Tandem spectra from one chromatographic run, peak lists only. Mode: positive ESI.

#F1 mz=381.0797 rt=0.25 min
peak_mz	RA
381.079	100.0
126.057	6.2
146.981	3.9
84.044	3.2
307.089	2.9
191.040	2.8
233.055	2.5

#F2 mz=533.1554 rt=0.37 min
peak_mz	RA
362.097	100.0
191.038	52.1
353.091	44.1
272.066	39.3
263.059	27.8
200.043	26.9
281.070	19.9
321.050	17.8
344.085	15.4
182.034	14.6
279.040	13.4
381.068	6.2
354.094	6.1
261.027	5.8
363.098	5.7
254.054	4.8
332.084	4.8
363.058	4.6

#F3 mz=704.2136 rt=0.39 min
peak_mz	RA
365.105	100.0
362.097	26.2
163.060	13.7
366.109	6.6
325.114	5.1
353.092	3.9
145.049	3.8
272.064	2.2
363.097	2.1

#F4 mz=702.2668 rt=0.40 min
peak_mz	RA
362.097	100.0
163.060	58.5
325.114	23.7
145.049	20.3
353.091	15.8
365.106	15.0
281.070	7.2
363.100	6.5
272.064	6.5
343.125	6.5
127.038	4.6
164.063	3.7
263.061	3.0
200.043	2.8
191.036	2.3
344.089	2.2

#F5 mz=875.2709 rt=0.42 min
peak_mz	RA
362.096	100.0
533.155	10.2
363.098	8.9
533.655	5.9
353.095	5.0

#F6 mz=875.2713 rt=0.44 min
peak_mz	RA
362.096	100.0
533.154	10.2
363.100	8.4
353.094	4.9
533.652	4.0
364.095	2.9

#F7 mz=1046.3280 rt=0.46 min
peak_mz	RA
362.097	100.0
533.155	41.3
533.658	16.7
365.105	15.7
363.096	8.5
534.155	5.6
343.120	5.2
163.059	5.1
325.111	4.2
360.148	2.3

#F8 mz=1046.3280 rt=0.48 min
peak_mz	RA
362.096	100.0
533.154	39.8
533.657	17.5
365.104	14.9
363.099	8.6
325.111	4.8
534.157	4.5
163.059	3.3
343.120	3.3
326.119	2.4
366.108	2.2

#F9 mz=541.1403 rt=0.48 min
peak_mz	RA
277.001	100.0
379.030	53.6
397.045	49.3
295.007	31.0
337.023	27.1
145.052	21.0
288.997	19.4
228.981	18.6
198.968	17.7
307.011	17.3
85.030	14.5
398.038	14.5
163.059	13.8
186.970	13.8
280.047	13.7
278.005	13.6
370.084	13.3
352.068	12.6

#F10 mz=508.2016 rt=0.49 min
peak_mz	RA
120.081	100.0
166.086	53.3
365.107	12.6
121.083	9.7
167.088	5.6
131.046	4.0
127.039	3.7
149.062	3.3
145.047	2.6

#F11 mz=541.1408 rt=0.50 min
peak_mz	RA
276.999	100.0
397.046	69.7
379.036	37.0
295.012	28.1
271.047	24.4
337.024	20.4
319.015	17.6
198.970	16.6
234.986	14.5
289.001	14.3
258.989	11.7
163.062	11.6
174.966	11.5
361.076	11.3
280.057	11.1
398.047	11.0
97.028	10.8
216.987	10.6

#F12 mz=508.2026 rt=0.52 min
peak_mz	RA
120.081	100.0
166.085	75.8
365.107	16.2
167.089	8.4
149.060	8.2
121.080	7.9
131.048	5.0
138.054	4.5
107.046	3.7
104.058	3.6
103.055	3.4
186.965	3.1
261.024	2.9
145.052	2.4
167.058	2.0

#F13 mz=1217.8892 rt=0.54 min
peak_mz	RA
362.097	100.0
533.154	93.3
533.658	31.8
365.106	13.7
704.211	12.1
343.122	10.4
534.160	9.7
363.100	8.3
325.115	8.1
876.298	7.7
534.653	6.3
704.718	5.0
360.148	5.0
707.220	4.2
366.132	4.2
535.145	3.8
344.126	2.9
163.059	2.6

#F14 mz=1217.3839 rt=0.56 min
peak_mz	RA
533.155	100.0
362.097	95.9
533.656	55.2
365.106	18.1
363.099	17.9
704.214	16.2
534.155	11.6
343.126	9.7
360.147	7.5
163.060	7.4
325.111	7.0
704.724	6.9
876.300	6.1
364.096	4.1
366.110	3.5
534.654	3.5
366.135	3.3
535.150	3.2

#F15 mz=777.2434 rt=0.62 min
peak_mz	RA
435.126	100.0
362.098	66.5
433.021	46.2
397.042	28.9
277.003	25.7
353.094	21.7
435.015	18.4
363.100	16.3
321.048	11.5
365.118	11.3
436.133	10.8
426.122	8.6
434.025	7.5
398.045	7.4
267.043	7.4
437.118	6.6
423.077	6.1
288.997	6.0

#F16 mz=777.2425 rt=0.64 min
peak_mz	RA
435.125	100.0
362.101	47.1
277.001	40.0
433.021	36.9
397.045	26.0
435.026	24.2
353.090	18.6
415.049	14.8
436.128	12.3
349.021	11.6
434.019	10.9
620.124	10.6
127.037	10.0
337.019	9.4
363.107	7.5
390.072	7.1
365.097	6.9
483.796	6.6

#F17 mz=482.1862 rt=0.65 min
peak_mz	RA
140.069	100.0
247.041	12.9
207.025	12.7
211.017	10.5
141.070	9.3
119.014	8.2
225.033	7.5
190.022	7.3
435.134	7.2
182.040	6.8
189.014	6.3
191.040	6.2
261.027	5.4
241.034	5.3
167.042	4.9
232.950	4.9
271.064	4.8
275.998	4.6

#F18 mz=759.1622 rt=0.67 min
peak_mz	RA
483.101	100.0
321.049	63.8
279.038	61.2
603.146	52.1
435.055	41.3
417.044	36.9
484.111	31.7
261.032	31.3
437.054	16.9
436.067	13.7
604.133	11.1
381.070	8.9
322.054	8.7
393.063	8.3
339.057	7.6
433.481	7.5
604.172	7.4
374.010	7.3

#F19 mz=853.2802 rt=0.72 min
peak_mz	RA
511.162	100.0
365.110	26.2
512.170	19.3
204.086	18.8
366.136	13.5
513.180	9.2
365.161	7.8
603.149	6.8
186.077	6.5
96.041	5.8
345.104	5.6
668.017	5.5
511.231	5.4
329.014	5.4
168.066	5.3
279.042	5.3
651.589	5.3
479.264	5.1

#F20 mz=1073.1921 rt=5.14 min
peak_mz	RA
226.117	100.0
183.149	76.3
323.170	48.7
211.141	46.1
110.072	32.1
436.264	30.4
640.379	30.1
453.242	28.8
440.249	28.3
198.123	28.0
339.203	27.7
862.476	27.3
533.310	26.6
566.321	24.1
511.283	23.8
240.097	23.5
354.173	22.7
226.156	22.5

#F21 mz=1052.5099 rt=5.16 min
peak_mz	RA
226.117	100.0
211.142	42.0
203.122	35.4
323.171	32.4
436.254	31.4
183.147	28.1
511.283	28.0
598.305	26.3
231.119	23.8
624.368	23.5
198.123	23.4
327.168	23.3
325.184	20.7
721.426	19.8
354.177	19.0
169.133	17.9
197.129	17.4
453.240	16.3

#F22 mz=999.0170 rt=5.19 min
peak_mz	RA
226.119	100.0
183.149	56.4
211.142	47.4
268.127	43.0
436.257	38.6
381.214	37.1
327.164	34.5
323.176	32.9
197.129	32.4
115.087	30.1
453.247	29.5
697.370	28.4
511.293	27.0
286.137	26.6
203.119	25.3
169.133	23.8
470.243	22.5
980.204	21.7

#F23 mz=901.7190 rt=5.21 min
peak_mz	RA
226.120	100.0
183.148	53.8
198.124	50.3
211.143	46.2
323.174	32.0
624.370	28.6
203.121	26.6
511.292	26.2
697.378	23.8
197.132	23.5
280.169	20.1
252.109	18.9
355.178	18.5
136.075	17.6
422.241	16.9
836.521	16.1
309.158	15.9
436.248	15.6

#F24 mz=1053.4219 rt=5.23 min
peak_mz	RA
226.118	100.0
203.122	61.2
183.149	51.9
211.143	50.9
436.253	32.6
323.173	30.6
624.376	29.2
231.115	29.2
198.122	28.2
155.117	26.0
169.132	25.0
470.242	24.1
453.243	23.4
197.128	22.6
115.087	20.0
598.303	18.6
511.290	18.3
354.182	17.6

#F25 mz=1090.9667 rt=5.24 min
peak_mz	RA
226.119	100.0
183.150	43.4
211.145	43.1
268.129	35.2
286.137	34.5
624.372	33.1
511.287	32.4
381.210	29.9
323.174	25.8
436.257	25.0
354.179	22.3
305.164	20.6
470.243	19.2
185.092	18.9
426.231	18.7
371.227	18.6
697.367	16.8
233.129	16.6

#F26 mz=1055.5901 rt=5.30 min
peak_mz	RA
226.118	100.0
183.150	46.1
354.175	40.0
197.128	27.4
198.122	27.3
436.254	25.5
203.118	24.3
323.173	20.3
327.161	18.9
226.155	18.7
155.117	17.3
211.144	15.6
624.370	15.5
325.184	14.2
169.131	14.1
512.287	13.3
448.237	13.1
205.118	12.9

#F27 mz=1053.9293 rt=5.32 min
peak_mz	RA
226.118	100.0
183.148	51.6
197.125	31.4
327.166	29.3
339.202	28.5
169.136	27.1
155.120	27.0
211.145	25.3
282.178	24.6
436.256	24.3
624.365	23.7
525.338	20.8
228.135	20.7
470.238	19.4
203.118	18.9
354.178	18.6
410.239	17.6
408.257	16.9

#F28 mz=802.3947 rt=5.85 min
peak_mz	RA
337.274	100.0
220.040	28.9
338.278	14.8
556.309	11.3
250.047	7.6
268.055	6.4
586.319	6.2
604.317	4.5
269.067	3.8
286.068	3.8
466.127	3.6
221.042	3.2
430.112	3.2
188.093	3.1
169.098	3.0
664.031	2.7
668.509	2.6
251.050	2.5

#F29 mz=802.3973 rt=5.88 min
peak_mz	RA
337.272	100.0
220.037	27.0
338.277	24.0
250.048	5.7
556.300	5.0
268.057	4.5
437.195	3.8
557.305	3.4
339.281	3.4
448.122	3.2
466.122	2.8
802.391	2.8
430.115	2.6
586.304	2.6
142.024	2.6
766.379	2.5
286.069	2.4
222.039	2.2

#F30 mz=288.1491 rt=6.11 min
peak_mz	RA
265.131	100.0
247.121	49.3
229.111	24.9
248.128	12.5
211.097	9.6
270.137	9.4
283.140	6.7
229.189	5.5
230.112	5.5
203.097	5.1
258.949	5.1
176.982	4.9
116.964	4.6
166.032	4.6
241.998	4.6
153.013	4.4
219.099	4.2
156.979	4.1

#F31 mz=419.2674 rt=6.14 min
peak_mz	RA
265.132	100.0
247.125	48.4
229.112	34.5
283.142	14.3
266.136	11.1
211.108	9.8
197.118	4.5
267.052	4.5
151.027	4.5
298.049	4.3
306.966	4.3
264.949	4.1
110.071	4.0
206.002	3.8
258.031	3.7
359.080	3.7
385.134	3.7
376.988	3.7

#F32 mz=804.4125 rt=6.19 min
peak_mz	RA
339.290	100.0
220.036	37.0
340.290	12.7
337.270	11.8
152.072	11.7
588.328	10.4
430.111	9.8
250.046	8.7
558.327	8.3
786.409	7.9
450.009	6.8
559.320	6.5
466.138	6.3
381.011	5.4
660.949	5.4
184.074	5.3
268.984	5.2
513.089	5.1

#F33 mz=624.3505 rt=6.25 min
peak_mz	RA
622.028	100.0
540.005	15.6
337.273	6.6
558.016	4.7
477.988	4.7
393.971	4.1
455.982	3.9
234.053	3.0
338.275	3.0
475.997	2.3
541.002	2.3

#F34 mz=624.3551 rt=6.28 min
peak_mz	RA
622.028	100.0
540.005	12.1
337.273	6.4
475.992	4.1
558.015	3.9
234.054	3.1
393.969	3.1
477.991	3.1
331.957	2.9
413.974	2.9
541.006	2.6
338.277	2.4
455.988	2.4
415.979	2.2

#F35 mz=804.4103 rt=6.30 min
peak_mz	RA
339.289	100.0
558.318	82.2
340.293	26.2
540.312	25.8
220.035	22.7
559.319	18.5
152.069	18.4
341.294	16.7
560.333	14.4
622.768	10.9
140.072	10.7
588.334	10.2
537.186	9.4
541.304	8.9
184.070	8.7
688.092	8.2
786.401	8.2
329.188	8.0

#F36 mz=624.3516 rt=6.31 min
peak_mz	RA
622.030	100.0
540.005	18.6
337.272	16.4
477.993	6.1
570.318	5.8
393.972	5.3
476.002	5.1
136.074	4.9
558.012	4.8
338.280	4.2
552.315	3.3
455.987	3.2
172.097	3.1
351.960	3.0
234.053	3.0
541.010	2.8
413.977	2.6
154.085	2.4

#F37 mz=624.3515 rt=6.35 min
peak_mz	RA
622.030	100.0
540.004	14.5
337.276	6.2
275.152	6.0
477.990	5.6
293.166	3.4
413.978	3.3
558.015	3.1
570.320	3.0
331.177	3.0
455.987	2.8
457.990	2.6
541.002	2.6
475.987	2.2
276.153	2.2
393.970	2.0
415.970	2.0

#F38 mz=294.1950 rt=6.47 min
peak_mz	RA
275.152	100.0
167.023	60.0
257.143	51.7
149.013	40.7
131.001	38.2
239.131	35.8
223.050	23.2
276.154	17.7
119.000	9.3
112.031	9.0
201.186	7.8
100.988	7.5
103.026	6.7
169.018	6.7
283.205	6.2
279.148	6.0
257.214	5.7
110.105	5.4

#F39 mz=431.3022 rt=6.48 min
peak_mz	RA
275.152	100.0
167.023	74.2
331.178	72.1
223.048	65.1
349.190	63.3
131.001	44.3
294.194	39.7
149.012	31.3
293.162	29.7
257.142	27.4
203.111	26.5
332.180	17.3
112.028	14.7
350.188	13.1
239.134	11.8
183.173	11.3
257.208	11.1
294.697	11.0

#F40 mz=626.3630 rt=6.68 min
peak_mz	RA
339.288	100.0
623.033	86.0
234.051	25.7
340.294	25.4
624.035	24.4
136.073	21.9
154.084	21.4
336.194	10.7
572.322	10.4
97.105	9.3
554.329	9.1
311.188	9.0
509.650	8.9
396.080	8.8
94.069	8.4
541.012	8.3
141.023	8.0
252.032	8.0

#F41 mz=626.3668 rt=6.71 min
peak_mz	RA
623.027	100.0
339.290	58.6
624.037	48.0
136.074	16.1
394.972	14.7
308.088	13.5
234.052	11.9
265.252	10.2
541.019	9.4
409.448	8.9
541.995	8.8
290.079	8.7
446.005	8.1
207.018	8.0
401.152	8.0
219.025	8.0
323.223	8.0
260.077	7.8

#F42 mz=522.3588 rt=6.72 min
peak_mz	RA
184.074	100.0
104.107	16.7
86.101	13.2
185.077	11.5
522.353	7.9
339.286	7.6
232.999	5.6
295.221	5.2
414.966	4.4
330.993	4.2
446.112	4.1
520.336	4.1
377.115	4.0
259.104	4.0
452.288	4.0
99.009	3.9
431.157	3.9
268.981	3.8

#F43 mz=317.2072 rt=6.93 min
peak_mz	RA
275.153	100.0
293.161	39.5
257.143	27.2
239.132	18.0
258.149	14.1
219.174	6.5
149.059	6.2
294.165	5.8
105.037	5.7
277.145	5.6
191.979	5.0
311.179	4.6
241.125	4.6
276.158	4.0
112.991	3.7
280.206	3.5
315.179	3.5
261.148	3.4

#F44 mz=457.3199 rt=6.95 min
peak_mz	RA
275.153	100.0
293.164	43.8
257.142	21.1
276.156	12.9
239.133	10.1
311.174	6.8
277.186	5.5
294.165	5.4
258.144	4.3
277.155	2.6

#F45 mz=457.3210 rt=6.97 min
peak_mz	RA
275.153	100.0
293.163	44.7
257.142	24.8
239.132	16.2
276.155	14.8
277.186	7.9
311.176	5.8
294.166	5.2
258.147	2.0

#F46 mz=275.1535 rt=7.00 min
peak_mz	RA
275.154	100.0
257.143	26.4
239.130	14.7
128.984	2.8
223.152	2.7
149.029	2.6
146.995	2.5
241.163	2.2
233.099	2.0
86.979	1.9
85.963	1.8
200.042	1.8
106.085	1.8
258.148	1.8
217.041	1.7
84.959	1.7
227.134	1.7
156.005	1.6

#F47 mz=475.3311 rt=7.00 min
peak_mz	RA
275.154	100.0
293.161	31.0
257.142	26.8
239.138	16.5
276.158	11.7
311.173	5.2
294.165	4.0
341.208	2.7
450.277	2.7
277.117	2.6
182.006	2.4
295.165	2.3
258.142	2.2
241.146	2.2
145.020	2.1
334.188	2.1

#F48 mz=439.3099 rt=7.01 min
peak_mz	RA
275.154	100.0
293.166	26.9
239.134	17.0
257.141	13.0
276.161	5.5
399.794	5.3
258.149	4.8
240.135	4.5
311.185	4.5
288.871	3.4
104.108	3.0
225.062	2.8
329.246	2.7
313.293	2.7
147.034	2.6
148.996	2.6
365.115	2.6
194.086	2.5

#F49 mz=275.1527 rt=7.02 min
peak_mz	RA
275.153	100.0
257.144	22.5
239.133	20.2
258.146	5.7
162.101	3.1
117.072	3.0
259.178	3.0
219.175	2.9
259.142	2.6
261.133	2.3
187.124	2.3
273.184	2.2
171.042	2.2
186.979	2.1
177.046	2.1
84.966	2.1
208.056	2.1
198.134	2.0

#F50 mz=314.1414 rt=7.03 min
peak_mz	RA
275.151	100.0
293.165	48.6
149.060	41.2
257.144	33.2
239.132	26.9
294.177	16.6
105.033	12.2
186.990	10.4
239.885	9.0
141.029	8.3
270.091	7.8
105.059	7.7
174.136	7.2
277.159	7.2
277.190	7.2
271.097	7.0
225.053	6.8
279.226	6.8

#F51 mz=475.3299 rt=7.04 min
peak_mz	RA
275.154	100.0
293.164	33.1
257.139	16.7
276.155	15.1
239.131	13.2
311.174	10.0
294.164	6.5
277.158	4.5
318.987	4.4
279.146	3.8
240.136	3.2
405.129	2.7
429.061	2.6
473.397	2.5
238.932	2.5
307.104	2.5
269.075	2.5
413.070	2.3

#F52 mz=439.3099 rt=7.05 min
peak_mz	RA
275.152	100.0
293.162	32.9
239.132	16.3
276.160	14.1
257.141	12.5
311.176	8.2
312.174	6.1
294.160	5.3
227.019	3.8
353.194	3.6
198.949	3.6
209.078	3.5
188.878	3.5
293.350	3.5
205.074	3.5
191.861	3.4
230.049	3.2
277.155	3.0

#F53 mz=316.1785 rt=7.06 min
peak_mz	RA
275.154	100.0
149.060	53.1
257.142	38.2
293.165	31.1
239.132	25.2
276.155	22.3
258.147	10.0
153.128	9.9
277.156	8.9
271.097	8.6
279.148	8.2
294.168	7.3
259.177	6.7
149.090	6.0
263.098	5.7
253.090	5.5
185.048	5.2
130.983	5.2

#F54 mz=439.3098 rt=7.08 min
peak_mz	RA
275.154	100.0
293.166	49.7
257.141	23.1
239.129	20.3
276.154	15.6
311.179	9.0
353.199	8.4
167.020	7.8
437.239	7.6
289.151	7.5
389.259	7.2
295.171	6.9
227.057	6.6
319.092	6.2
235.115	5.9
335.195	5.8
291.118	5.3
213.928	5.2

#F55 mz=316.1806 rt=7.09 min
peak_mz	RA
275.151	100.0
293.162	44.3
257.141	30.1
105.030	18.6
276.158	18.5
149.060	17.6
239.132	14.3
271.095	8.6
311.166	8.4
291.124	8.4
231.092	7.5
243.124	7.3
213.078	7.0
277.174	6.6
149.013	6.5
86.099	6.3
107.972	6.1
85.030	6.0

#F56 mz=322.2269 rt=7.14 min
peak_mz	RA
303.185	100.0
223.049	59.8
149.013	46.4
167.022	44.5
130.998	39.4
304.188	21.5
285.177	18.4
267.164	16.5
95.100	10.5
100.995	9.8
286.181	8.1
112.024	7.3
224.045	7.2
293.126	6.5
243.128	6.0
179.025	5.9
219.053	5.9
119.003	5.8

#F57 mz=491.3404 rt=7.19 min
peak_mz	RA
301.169	100.0
283.158	62.1
265.147	17.9
284.163	12.3
302.178	11.0
301.213	5.3
324.188	4.7
303.171	4.0
273.143	3.7
489.255	3.3
200.047	3.3
266.153	3.1
333.154	2.5
289.724	2.5
203.031	2.3
217.055	2.2
393.190	2.2
289.131	2.2

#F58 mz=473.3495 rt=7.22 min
peak_mz	RA
223.050	100.0
303.184	94.9
359.211	55.4
217.129	41.6
377.222	37.3
322.225	36.9
167.023	31.8
149.012	22.9
267.165	22.6
321.196	22.0
131.001	22.0
285.241	20.9
304.188	20.2
285.175	17.5
322.728	16.4
112.029	13.8
360.216	13.6
211.207	12.4

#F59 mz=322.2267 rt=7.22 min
peak_mz	RA
303.185	100.0
285.174	30.3
149.012	25.9
267.165	22.9
223.048	21.7
167.021	21.5
131.000	18.1
285.245	16.1
286.177	12.2
304.187	10.5
109.100	6.3
212.211	5.5
211.208	5.3
185.032	4.6
98.975	4.5
95.087	3.9
112.993	3.3
112.027	3.2

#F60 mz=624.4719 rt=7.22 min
peak_mz	RA
325.235	100.0
322.226	64.0
322.728	24.0
217.127	23.6
622.030	15.7
359.211	11.7
377.222	8.4
223.048	7.9
303.185	7.4
326.239	7.3
323.230	6.4
226.133	4.6
331.232	3.4
285.243	2.9
540.008	2.4
112.028	2.4
378.224	2.0

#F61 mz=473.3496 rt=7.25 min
peak_mz	RA
303.185	100.0
223.049	60.4
322.227	53.7
377.221	49.5
359.213	43.5
217.127	36.3
167.022	24.9
149.013	22.6
285.173	16.1
322.731	15.6
131.002	15.5
112.030	12.9
321.195	12.7
304.189	12.2
285.242	12.0
267.167	10.7
211.203	10.6
360.209	9.7

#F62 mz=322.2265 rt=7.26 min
peak_mz	RA
303.185	100.0
285.175	37.1
131.004	33.8
223.051	32.8
304.186	28.9
149.012	25.9
167.024	24.7
267.166	18.3
285.246	12.7
153.004	7.5
171.066	6.0
227.048	5.8
301.170	5.6
308.178	5.4
211.208	5.1
286.183	4.7
185.034	4.5
109.956	4.2

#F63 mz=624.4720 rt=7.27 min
peak_mz	RA
325.235	100.0
622.029	45.8
322.227	35.7
322.727	16.0
217.127	11.9
540.008	7.0
377.219	6.9
326.239	6.7
359.212	6.4
303.186	6.0
223.049	6.0
285.243	3.2
226.135	3.2
558.017	3.0
475.994	2.3
321.240	2.3
360.213	2.1
393.970	2.0

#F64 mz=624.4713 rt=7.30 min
peak_mz	RA
325.235	100.0
622.030	57.8
322.227	22.8
322.728	8.0
540.008	7.5
359.211	5.1
326.238	4.9
321.240	4.4
223.049	3.7
377.226	3.6
217.127	3.5
303.182	3.5
477.990	2.7
475.995	2.7
323.225	2.6
226.130	2.1
413.979	2.0

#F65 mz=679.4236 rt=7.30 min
peak_mz	RA
303.185	100.0
359.210	37.1
569.409	30.1
285.175	27.7
321.196	25.9
375.250	20.6
267.163	13.6
304.194	11.5
377.220	10.4
551.405	9.6
341.203	9.4
587.404	6.9
395.188	6.3
377.181	5.7
570.420	5.4
378.227	4.9
376.256	4.4
360.216	4.3

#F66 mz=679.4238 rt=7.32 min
peak_mz	RA
303.184	100.0
359.208	37.3
285.173	30.0
375.250	22.7
569.409	21.4
377.219	20.3
341.199	16.5
321.193	16.3
304.188	12.2
267.166	11.0
339.202	9.3
587.420	9.1
395.190	8.4
551.400	8.1
377.174	6.8
360.215	6.5
342.203	6.2
570.412	5.6

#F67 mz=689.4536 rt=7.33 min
peak_mz	RA
303.183	100.0
387.206	37.3
359.208	25.7
341.200	23.6
285.174	20.8
267.165	16.1
321.198	15.6
405.217	15.5
388.208	10.3
360.223	8.2
366.208	7.0
285.244	6.9
536.394	6.8
569.410	6.6
406.227	6.4
342.205	6.0
339.202	5.8
337.109	5.6

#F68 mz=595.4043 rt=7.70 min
peak_mz	RA
335.190	100.0
317.179	74.4
336.192	23.6
318.183	13.6
337.189	2.5
353.200	2.4
301.197	2.1

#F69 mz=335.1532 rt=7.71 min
peak_mz	RA
317.180	100.0
140.984	46.6
191.004	45.5
174.989	36.8
170.996	36.3
189.005	25.3
185.015	20.6
155.001	19.1
183.032	16.8
153.992	15.4
132.996	15.0
149.012	14.8
333.154	14.4
166.997	14.2
215.018	14.2
172.991	13.9
169.014	13.4
146.997	13.3

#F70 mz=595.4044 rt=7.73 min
peak_mz	RA
335.190	100.0
317.179	67.5
336.195	16.8
318.184	11.8
353.198	3.3
319.156	2.8

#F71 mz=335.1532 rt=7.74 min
peak_mz	RA
317.181	100.0
189.005	65.3
167.001	50.5
142.978	45.0
157.014	38.4
318.180	38.4
156.982	35.5
131.001	33.4
170.995	32.3
331.137	32.1
140.986	31.2
333.159	30.5
163.005	29.6
159.010	28.5
167.021	27.0
169.001	25.1
122.972	24.6
191.000	23.1

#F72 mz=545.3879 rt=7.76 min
peak_mz	RA
335.190	100.0
317.178	54.2
336.192	17.2
318.180	12.4
337.204	2.5
353.200	2.1

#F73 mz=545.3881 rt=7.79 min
peak_mz	RA
335.190	100.0
317.178	63.0
336.194	21.4
318.183	12.9
354.204	3.3
245.117	2.9
337.210	2.8
140.069	2.6
338.182	2.2

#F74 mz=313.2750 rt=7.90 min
peak_mz	RA
311.191	100.0
293.179	70.3
149.061	27.4
189.004	17.7
109.101	13.1
135.116	12.4
185.011	11.6
183.045	11.3
245.109	11.3
273.135	11.3
159.003	10.9
313.272	10.4
179.042	10.1
140.984	9.6
121.104	9.5
138.033	9.2
223.084	9.1
94.073	8.9

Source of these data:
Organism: Homo sapiens
MS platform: maXis
This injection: extract: methanol-water (4:1); clinical group: healthy; method: positive ESI, C18 RP-UPLC, maXis Impact, 5 uL injection; material: breast milk
Keywords: breast milk, GNPS, SEED CMI
Repository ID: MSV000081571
